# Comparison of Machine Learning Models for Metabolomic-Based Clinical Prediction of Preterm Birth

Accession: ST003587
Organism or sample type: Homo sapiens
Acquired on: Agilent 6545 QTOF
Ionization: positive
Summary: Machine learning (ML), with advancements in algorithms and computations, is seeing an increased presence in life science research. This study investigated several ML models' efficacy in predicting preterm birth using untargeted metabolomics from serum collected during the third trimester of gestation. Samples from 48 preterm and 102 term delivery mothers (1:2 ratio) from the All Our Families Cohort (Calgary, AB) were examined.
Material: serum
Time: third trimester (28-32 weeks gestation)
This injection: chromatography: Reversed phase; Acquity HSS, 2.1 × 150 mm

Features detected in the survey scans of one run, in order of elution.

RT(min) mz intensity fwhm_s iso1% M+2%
2.21 168.063 5.0e3 7 - -
2.21 156.063 1.3e3 6 - -
2.21 166.047 8.2e2 12 - -
2.22 184.058 2.3e3 8 14 -
2.22 227.052 1.8e3 7 - -
2.23 222.112 1.3e3 9 - -
2.23 248.112 5.1e3 10 - -
2.24 299.047 1.5e3 5 - -
2.24 101.059 1.3e3 7 - -
2.24 270.094 8.8e2 10 - -
2.25 277.065 1.6e3 5 - -
2.25 155.001 5.5e3 7 6 -
2.25 136.028 1.2e3 5 - -
2.25 271.048 7.0e2 5 - -
2.26 247.048 2.8e3 7 - -
2.26 162.091 1.2e3 10 - -
2.27 99.044 4.1e3 7 8 -
2.27 124.028 2.8e3 8 - -
2.27 98.518 2.4e3 7 - -
2.27 212.000 9.9e2 7 - -
2.28 240.083 8.5e2 11 - -
2.29 167.056 2.2e3 7 - -
2.30 139.036 5.6e3 9 - -
2.30 157.047 3.2e3 7 - -
2.30 193.045 1.3e3 5 - -
2.30 204.123 1.1e3 8 - -
2.31 113.059 9.4e2 6 - -
2.34 247.128 7.1e2 7 - -
2.37 185.041 1.1e3 8 - -
2.37 158.003 1.3e3 103 - -
2.37 182.985 1.1e3 98 - -
2.37 155.068 8.7e2 9 - -
2.37 158.081 8.2e2 7 - -
2.38 180.062 9.1e2 9 - -
2.39 89.507 5.0e3 58 - -
2.39 152.069 2.8e3 8 - -
2.39 149.020 1.2e3 9 - -
2.39 81.520 1.0e3 31 - -
2.39 156.063 3.1e3 7 - -
2.40 61.007 1.0e3 31 - -
2.43 164.920 7.2e2 49 - -
2.45 111.091 3.2e3 5 - -
2.46 157.096 5.4e3 5 - -
2.47 228.084 2.5e3 15 - -
2.47 242.099 9.1e2 14 - -
2.48 211.094 8.2e2 10 - -
2.48 141.052 7.9e2 5 - -
2.48 235.137 7.5e2 9 - -
2.49 246.102 8.2e2 12 - -
2.49 136.075 6.7e2 5 - -
2.49 163.034 3.5e3 5 - -
2.49 202.143 1.6e3 8 - -
2.50 209.092 1.8e3 8 - -
2.50 203.023 7.9e2 5 - -
2.52 195.082 1.7e3 18 - -
2.52 229.104 8.0e2 12 - -
2.52 184.058 7.4e2 11 - -
2.53 334.172 7.2e2 7 - -
2.53 275.109 4.8e3 10 12 -
2.53 260.148 1.4e3 14 - -
2.53 216.123 1.2e3 6 - -
2.54 126.055 7.8e2 8 - -
2.56 209.128 8.6e2 9 - -
2.57 231.083 1.1e3 8 - -
2.57 319.134 7.0e2 6 - -
2.58 118.065 9.0e2 7 - -
2.58 91.054 3.0e3 7 - -
2.58 172.096 1.1e3 5 - -
2.59 77.038 2.9e3 7 - -
2.59 93.070 1.8e3 6 - -
2.59 102.046 1.3e3 7 - -
2.59 105.070 1.3e3 7 - -
2.59 283.164 1.1e3 7 - -
2.59 119.072 9.0e2 7 - -
2.59 232.154 7.3e2 7 - -
2.59 107.049 5.8e3 7 11 -
2.59 149.059 5.1e3 7 10 -
2.59 250.038 1.3e3 6 - -
2.60 188.068 5.7e3 6 - -
2.60 210.049 2.6e3 7 - -
2.60 350.119 1.5e3 6 19 -
2.60 167.067 1.5e3 14 - -
2.60 132.052 6.8e2 9 - -
2.61 215.052 2.7e3 15 - -
2.62 225.123 2.6e3 12 15 -
2.62 211.057 2.1e3 10 - -
2.62 265.153 7.6e2 8 - -
2.62 282.119 9.6e2 5 - -
2.63 87.080 1.8e3 6 - -
2.63 471.229 1.7e3 7 22 -
2.63 206.033 6.7e2 6 - -
2.63 189.043 4.6e3 6 - -
2.64 179.067 1.3e3 8 - -
2.64 124.064 7.0e2 5 - -
2.64 310.127 4.1e3 15 - -
2.64 273.093 1.2e3 12 - -
2.65 92.535 1.7e3 6 - -
2.65 118.046 1.5e3 6 - -
2.65 175.107 8.8e2 8 - -
2.65 193.045 9.6e2 14 - -
2.67 311.130 7.3e2 16 - -
2.68 227.089 5.7e3 21 - -
2.68 203.052 5.1e3 7 6 -
2.68 113.059 9.0e2 6 - -
2.69 200.060 9.1e2 9 - -
2.69 329.141 2.0e3 16 - -
2.70 159.065 1.4e3 7 - -
2.71 158.117 4.4e3 5 9 -
2.72 90.091 2.7e3 8 - -
2.72 204.123 1.5e3 6 - -
2.72 114.091 1.8e3 8 - -
2.72 285.177 1.7e3 5 - -
2.73 173.080 2.4e3 10 - -
2.76 169.083 1.4e3 10 - -
2.77 180.101 9.3e2 6 - -
2.80 181.094 3.5e3 13 - -
2.80 139.075 3.2e3 5 - -
2.80 184.066 3.1e3 6 - -
2.80 231.083 2.7e3 9 - -
2.80 186.073 1.2e3 6 - -
2.80 97.065 1.0e3 5 - -
2.80 187.094 9.4e2 6 - -
2.80 296.109 1.8e3 8 19 -
2.81 120.531 1.3e3 6 - -
2.81 205.044 3.2e3 6 - -
2.82 319.099 2.2e3 5 15 -
2.82 164.068 9.6e2 7 - -
2.83 185.042 3.6e3 7 - -
2.83 125.059 1.1e3 3 - -
2.83 242.138 7.8e2 9 - -
2.83 233.099 7.3e2 35 - -
2.83 224.127 1.1e3 7 - -
2.84 295.127 2.1e3 5 - -
2.84 240.122 1.9e3 12 20 -
2.84 219.112 7.8e2 5 - -
2.84 239.088 2.9e3 6 - -
2.84 334.172 1.5e3 5 - -
2.85 269.148 1.2e3 7 - -
2.86 216.123 4.1e3 4 12 -
2.86 299.159 7.5e2 7 - -
2.86 154.047 4.2e3 5 - -
2.86 321.141 1.7e3 6 - -
2.86 307.161 7.2e2 6 - -
2.88 147.053 4.0e3 7 10 -
2.88 123.091 9.9e2 20 - -
2.88 320.156 1.9e3 5 - -
2.88 81.520 9.0e2 20 - -
2.89 245.099 3.9e3 6 12 -
2.89 84.960 2.2e3 59 - -
2.89 182.078 1.2e3 8 - -
2.89 241.104 8.2e2 11 - -
2.89 171.062 3.6e3 4 - -
2.89 203.088 8.9e2 7 - -
2.89 130.065 8.1e2 8 - -
2.90 215.088 2.4e3 5 - -
2.90 61.007 1.2e3 30 - -
2.90 197.078 3.0e3 4 - -
2.90 224.090 1.2e3 8 - -
2.90 248.148 9.3e2 6 - -
2.90 152.107 7.0e2 4 - -
2.91 167.067 2.3e3 4 - -
2.91 289.124 7.9e2 5 - -
2.91 125.986 4.0e3 177 - -
2.91 211.093 3.8e3 5 - -
2.91 211.057 1.0e3 5 - -
2.91 206.102 8.9e2 3 - -
2.92 201.073 2.5e3 4 - -
2.92 212.128 1.8e3 10 - -
2.92 228.084 1.2e3 3 - -
2.93 302.146 8.6e2 5 - -
2.93 284.111 7.9e2 10 - -
2.93 191.092 1.4e3 5 - -
2.93 259.077 6.9e2 11 - -
2.94 255.083 1.7e3 13 - -
2.94 266.101 7.5e2 8 - -
2.95 101.950 9.7e2 44 - -
2.95 155.068 8.2e2 10 - -
2.95 102.091 6.8e2 8 - -
2.96 184.169 1.9e3 5 - -
2.96 107.541 1.1e3 3 - -
2.96 117.540 8.9e2 4 - -
2.96 212.148 8.9e2 7 - -
2.97 219.053 2.6e3 4 - -
2.97 116.070 1.3e3 7 - -
2.97 223.143 1.3e3 4 - -
2.97 87.028 9.4e2 4 - -
2.98 296.064 9.4e2 4 - -
2.99 132.003 3.6e3 166 - -
2.99 233.077 1.5e3 5 - -
3.00 138.053 1.6e3 6 - -
3.00 188.031 1.6e3 5 - -
3.01 228.121 8.6e2 7 - -
3.01 273.093 2.0e3 8 - -
3.02 180.063 2.2e3 12 - -
3.02 224.053 7.4e2 7 - -
3.02 437.310 7.3e2 4 - -
3.03 231.083 2.6e3 4 - -
3.04 178.123 7.5e2 12 - -
3.04 121.520 2.1e3 4 - -
3.04 147.030 1.6e3 35 - -
